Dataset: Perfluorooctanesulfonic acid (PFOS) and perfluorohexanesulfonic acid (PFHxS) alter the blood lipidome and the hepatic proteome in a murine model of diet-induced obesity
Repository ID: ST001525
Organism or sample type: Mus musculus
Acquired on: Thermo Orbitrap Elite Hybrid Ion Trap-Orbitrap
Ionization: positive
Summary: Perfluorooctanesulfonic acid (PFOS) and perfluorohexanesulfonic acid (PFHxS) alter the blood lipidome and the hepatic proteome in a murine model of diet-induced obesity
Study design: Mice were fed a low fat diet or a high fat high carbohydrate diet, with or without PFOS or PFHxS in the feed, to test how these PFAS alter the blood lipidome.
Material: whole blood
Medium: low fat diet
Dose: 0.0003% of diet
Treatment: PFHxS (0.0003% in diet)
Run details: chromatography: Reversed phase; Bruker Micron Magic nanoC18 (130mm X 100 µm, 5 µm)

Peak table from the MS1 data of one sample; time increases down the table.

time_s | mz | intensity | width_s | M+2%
1487 | 523.272 | 6.6e2 | 21 | -
1487 | 376.899 | 6.1e2 | 32 | -
1490 | 586.834 | 6.0e3 | 14 | -
1490 | 589.312 | 5.4e3 | 16 | -
1490 | 584.357 | 5.1e3 | 13 | -
1490 | 586.303 | 3.1e3 | 10 | -
1490 | 957.547 | 1.3e3 | 49 | -
1490 | 1001.574 | 1.1e3 | 41 | -
1490 | 646.348 | 8.1e2 | 43 | -
1492 | 483.256 | 1.3e3 | 91 | -
1492 | 679.511 | 8.9e2 | 8 | -
1492 | 507.101 | 6.6e2 | 54 | -
1493 | 578.321 | 7.0e3 | 16 | -
1493 | 736.843 | 1.0e3 | 50 | -
1493 | 648.826 | 9.6e2 | 28 | -
1495 | 637.835 | 1.0e3 | 56 | -
1495 | 958.551 | 6.2e2 | 55 | -
1495 | 687.201 | 6.0e2 | 68 | -
1495 | 670.174 | 6.0e2 | 14 | -
1496 | 721.686 | 1.1e3 | 10 | -
1496 | 917.799 | 6.9e2 | 67 | -
1498 | 629.322 | 9.1e2 | 47 | -
1498 | 633.179 | 9.0e2 | 7 | -
1500 | 400.985 | 8.6e2 | 45 | -
1500 | 832.821 | 7.7e2 | 24 | -
1501 | 413.077 | 1.2e3 | 24 | -
1501 | 373.081 | 7.8e2 | 39 | -
1501 | 392.213 | 6.5e2 | 18 | -
1504 | 470.272 | 7.3e2 | 15 | -
1507 | 600.334 | 8.0e3 | 17 | -
1507 | 608.847 | 6.2e3 | 15 | -
1507 | 606.370 | 4.9e3 | 15 | -
1507 | 611.325 | 3.4e3 | 34 | -
1507 | 651.335 | 1.1e3 | 38 | -
1507 | 478.785 | 7.1e2 | 10 | -
1507 | 481.262 | 6.3e2 | 27 | -
1508 | 1045.600 | 8.2e2 | 41 | -
1508 | 662.326 | 6.0e2 | 19 | -
1510 | 608.317 | 2.6e3 | 17 | -
1510 | 428.891 | 1.8e3 | 11 | -
1510 | 434.882 | 1.3e3 | 7 | -
1511 | 606.872 | 2.4e3 | 17 | -
1511 | 659.848 | 9.6e2 | 53 | -
1511 | 668.361 | 8.0e2 | 27 | -
1513 | 651.866 | 1.1e3 | 235 | -
1515 | 670.839 | 8.1e2 | 27 | -
1518 | 652.342 | 9.0e2 | 12 | -
1520 | 628.383 | 5.2e3 | 15 | -
1520 | 879.467 | 1.1e3 | 13 | -
1523 | 622.347 | 9.4e3 | 13 | -
1523 | 630.860 | 6.3e3 | 13 | -
1523 | 633.338 | 4.3e3 | 14 | -
1523 | 673.348 | 9.0e2 | 76 | -
1524 | 630.330 | 2.7e3 | 16 | -
1524 | 492.285 | 8.5e2 | 10 | -
1524 | 580.124 | 6.3e2 | 13 | -
1527 | 430.888 | 3.9e3 | 9 | -
1527 | 432.885 | 3.3e3 | 8 | -
1527 | 434.882 | 1.6e3 | 8 | -
1527 | 681.861 | 9.7e2 | 19 | -
1527 | 454.867 | 9.3e2 | 23 | -
1528 | 428.891 | 1.7e3 | 8 | -
1528 | 452.870 | 1.3e3 | 11 | -
1528 | 450.873 | 7.6e2 | 14 | -
1529 | 690.374 | 6.5e2 | 23 | -
1532 | 381.225 | 7.2e2 | 24 | -
1540 | 644.360 | 7.4e3 | 14 | -
1540 | 652.874 | 4.9e3 | 14 | -
1540 | 650.396 | 3.9e3 | 18 | -
1540 | 775.706 | 9.7e2 | 17 | -
1541 | 655.351 | 2.6e3 | 17 | -
1541 | 652.343 | 1.5e3 | 17 | -
1541 | 730.827 | 7.0e2 | 26 | -
1541 | 703.874 | 6.4e2 | 20 | -
1543 | 656.355 | 6.0e2 | 16 | -
1544 | 689.158 | 8.1e2 | 40 | -
1546 | 652.146 | 7.7e2 | 21 | -
1548 | 469.081 | 6.2e2 | 19 | -
1553 | 663.896 | 1.1e4 | 12 | -
1553 | 674.887 | 3.4e3 | 14 | -
1553 | 672.409 | 3.3e3 | 15 | -
1553 | 677.365 | 2.0e3 | 15 | -
1555 | 666.374 | 4.5e3 | 15 | -
1557 | 674.356 | 1.1e3 | 15 | -
1557 | 681.861 | 6.3e2 | 12 | -
1559 | 717.374 | 6.8e2 | 16 | -
1560 | 703.874 | 6.8e2 | 9 | -
1565 | 696.900 | 2.9e3 | 15 | -
1565 | 699.378 | 1.1e3 | 22 | -
1566 | 688.386 | 3.3e3 | 17 | -
1568 | 677.395 | 1.1e4 | 15 | -
1568 | 685.909 | 7.7e3 | 15 | -
1568 | 694.422 | 2.9e3 | 15 | -
1571 | 687.413 | 7.8e2 | 26 | -
1574 | 441.298 | 7.0e2 | 34 | -
1574 | 394.301 | 6.3e2 | 25 | -
1575 | 430.888 | 3.1e3 | 10 | -
1575 | 432.885 | 2.6e3 | 17 | -
1575 | 428.891 | 1.4e3 | 17 | -
1575 | 434.882 | 1.3e3 | 8 | -
